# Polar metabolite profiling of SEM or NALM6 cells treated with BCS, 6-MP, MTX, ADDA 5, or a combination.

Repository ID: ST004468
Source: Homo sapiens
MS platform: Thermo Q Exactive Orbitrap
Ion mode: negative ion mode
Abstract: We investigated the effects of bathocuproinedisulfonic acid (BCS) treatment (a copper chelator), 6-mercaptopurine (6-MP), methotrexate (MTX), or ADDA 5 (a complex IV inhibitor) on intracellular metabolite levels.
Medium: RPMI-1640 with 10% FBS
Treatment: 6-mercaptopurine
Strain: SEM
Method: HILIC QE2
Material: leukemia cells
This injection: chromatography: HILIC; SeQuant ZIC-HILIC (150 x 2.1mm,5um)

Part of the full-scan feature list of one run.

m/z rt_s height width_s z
290.990 577 8.9e5 22 1
283.264 577 8.6e5 13 1
175.010 577 5.2e5 7 -
317.032 577 4.8e5 12 -
154.016 577 4.8e5 19 -
293.051 577 4.6e5 25 -
262.057 577 4.5e5 13 -
319.078 577 4.4e5 20 1
327.034 577 3.6e5 10 -
171.031 577 2.8e5 20 -
251.041 577 2.7e5 16 -
259.057 577 2.0e5 10 -
331.049 577 1.7e5 9 -
583.025 577 1.7e5 4 -
573.032 578 1.0e6 16 1
344.060 578 5.2e5 12 -
287.041 578 3.4e5 13 1
349.042 578 3.2e5 35 -
408.059 578 3.0e5 15 -
568.130 578 2.6e5 12 -
211.002 578 2.5e5 10 -
124.009 578 1.8e5 7 -
152.061 580 1.6e6 10 -
168.029 580 9.4e5 12 -
147.044 580 5.5e5 10 -
139.024 580 5.4e5 16 -
213.982 580 5.4e5 48 -
155.001 580 4.3e5 9 -
276.073 580 4.1e5 15 -
208.047 580 3.7e5 13 -
358.091 580 3.1e5 13 -
108.043 580 2.1e5 13 -
110.992 580 2.0e5 39 -
74.025 581 6.2e5 18 -
249.062 581 6.0e5 12 -
329.112 581 4.7e5 9 -
315.081 581 4.0e5 7 -
187.026 581 3.1e5 20 -
175.003 581 2.1e5 7 -
103.060 581 1.9e5 6 -
535.126 581 1.9e5 16 1
163.075 581 1.7e5 18 -
94.981 583 2.8e6 26 -
169.993 583 1.5e6 26 -
104.036 583 8.9e5 15 -
550.118 583 7.6e5 13 1
589.026 583 6.5e5 12 1
146.000 583 5.3e5 12 -
123.010 583 2.1e5 32 -
333.047 583 2.0e5 12 -
242.177 583 1.8e5 9 -
505.144 583 1.8e5 9 -
756.101 583 1.7e5 9 -
396.999 584 2.1e6 13 1
214.049 584 1.1e6 12 -
262.018 584 6.2e5 13 1
405.068 584 4.0e5 22 1
353.009 584 3.6e5 14 1
136.042 584 2.4e5 16 -
549.134 584 2.0e5 11 -
218.036 584 2.0e5 15 -
256.237 584 1.9e5 31 -
580.065 585 3.2e5 11 -
244.059 586 2.2e6 15 -
175.018 586 1.7e6 10 -
78.959 586 1.3e6 9 -
168.044 586 1.1e6 18 -
80.965 586 8.2e5 414 -
134.049 586 5.4e5 13 -
374.085 586 3.7e5 33 -
95.962 586 2.7e5 18 -
86.025 586 2.3e5 41 -
216.052 586 2.1e5 25 -
291.008 586 1.8e5 18 -
122.026 586 1.8e5 12 -
200.998 586 1.6e5 28 -
294.083 587 9.9e5 17 1
337.042 587 3.2e5 18 -
323.062 587 2.2e6 30 1
122.987 587 4.6e5 18 -
138.987 587 2.3e5 32 -
166.056 587 2.0e5 37 -
201.052 587 1.9e5 20 -
367.071 587 1.9e5 16 -
200.057 587 1.6e5 7 -
125.026 588 3.5e5 38 -
190.073 588 2.6e5 18 -
152.013 588 2.6e5 13 -
248.969 588 2.4e5 11 -
172.026 588 1.8e5 20 -
361.022 588 1.7e5 16 -
130.052 590 5.6e5 12 -
175.011 590 3.0e5 6 -
115.078 590 2.1e5 37 -
352.089 590 2.0e5 11 -
81.046 590 1.9e5 34 -
248.042 590 1.8e5 22 -
339.960 591 1.5e6 19 -
118.052 591 7.0e5 13 -
327.047 591 5.9e5 13 -
88.040 591 3.9e5 13 -
225.052 591 2.4e5 10 -
242.080 591 2.1e5 3 -
341.955 591 1.7e5 19 -
121.042 591 1.6e5 23 -
363.057 593 2.0e5 13 -
137.042 593 1.5e6 12 -
175.087 593 6.7e5 10 -
686.125 593 6.3e5 13 1
181.063 593 3.1e5 16 -
300.049 593 3.1e5 11 -
150.045 593 2.5e5 10 -
102.020 593 2.4e5 34 -
320.063 594 1.8e6 45 -
335.062 594 8.3e5 18 -
114.021 594 5.8e5 20 -
123.058 594 3.7e5 15 -
144.032 594 3.2e5 25 -
165.020 594 2.7e5 39 -
503.016 594 2.5e5 12 1
340.963 594 2.3e5 19 -
525.037 595 3.3e5 12 1
257.981 596 1.4e6 10 1
174.965 596 7.4e5 12 -
197.058 596 4.2e5 13 -
151.052 596 3.3e5 25 -
108.005 596 2.6e5 26 -
109.042 596 2.2e5 42 -
286.050 596 2.1e5 12 -
198.991 597 2.4e6 28 1
124.000 597 1.6e6 13 -
251.024 597 3.1e5 13 -
321.066 597 2.7e5 22 1
151.995 597 2.3e5 19 -
179.047 597 2.2e5 15 -
152.036 597 2.1e5 29 -
153.032 597 2.0e5 15 -
558.066 597 2.0e5 13 1
212.057 597 1.9e5 19 -
160.009 597 1.9e5 10 -
347.039 598 3.9e5 10 -
259.057 599 9.2e5 10 1
126.021 599 5.0e5 28 -
247.094 599 4.9e5 15 1
226.084 599 2.4e5 12 -
979.134 599 2.4e5 12 -
352.997 599 2.0e5 9 -
675.073 600 2.4e5 9 1
291.084 600 1.4e6 12 1
199.983 600 1.4e6 26 -
196.062 600 3.2e5 19 -
433.072 600 3.1e5 15 1
155.036 600 2.5e5 19 -
232.047 600 2.1e5 20 -
153.993 600 1.9e5 6 -
275.041 601 1.6e6 20 1
319.031 602 7.5e5 15 1
199.026 602 4.6e5 20 -
432.080 603 1.2e6 18 1
363.034 603 6.7e5 13 -
89.024 603 2.3e6 15 -
413.067 603 9.0e5 25 -
248.078 603 4.5e5 9 -
364.070 603 3.4e5 13 -
458.040 603 3.3e5 18 1
124.042 603 3.0e5 23 -
193.063 603 2.7e5 15 -
336.105 603 2.3e5 10 -
172.063 603 2.2e5 19 -
142.052 603 2.1e5 20 -
172.011 603 2.1e5 10 -
263.041 604 2.9e5 34 -
229.036 604 2.0e5 30 -
476.070 605 1.1e6 15 -
136.042 605 3.5e5 28 -
213.002 605 2.6e5 23 -
446.034 605 2.4e5 9 1
174.964 605 2.2e5 10 -
341.045 605 2.0e5 14 -
230.067 605 1.9e5 15 -
335.073 605 1.6e5 15 -
414.070 606 2.1e5 23 -
175.036 606 1.7e5 7 -
274.057 607 8.4e5 25 -
346.056 607 1.8e5 15 -
117.021 607 1.7e6 10 -
189.053 607 4.9e5 29 -
365.084 607 4.5e5 14 1
267.072 607 4.1e5 13 -
382.080 607 3.7e5 14 -
289.020 607 2.8e5 18 -
175.088 607 2.0e5 15 -
457.056 609 5.1e5 23 1
191.011 609 4.4e5 15 -
249.062 609 3.9e5 19 -
129.016 609 2.5e5 9 -
137.026 609 1.9e5 37 -
160.042 609 1.7e5 23 -
71.014 610 2.7e6 9 -
426.023 610 2.7e6 16 1
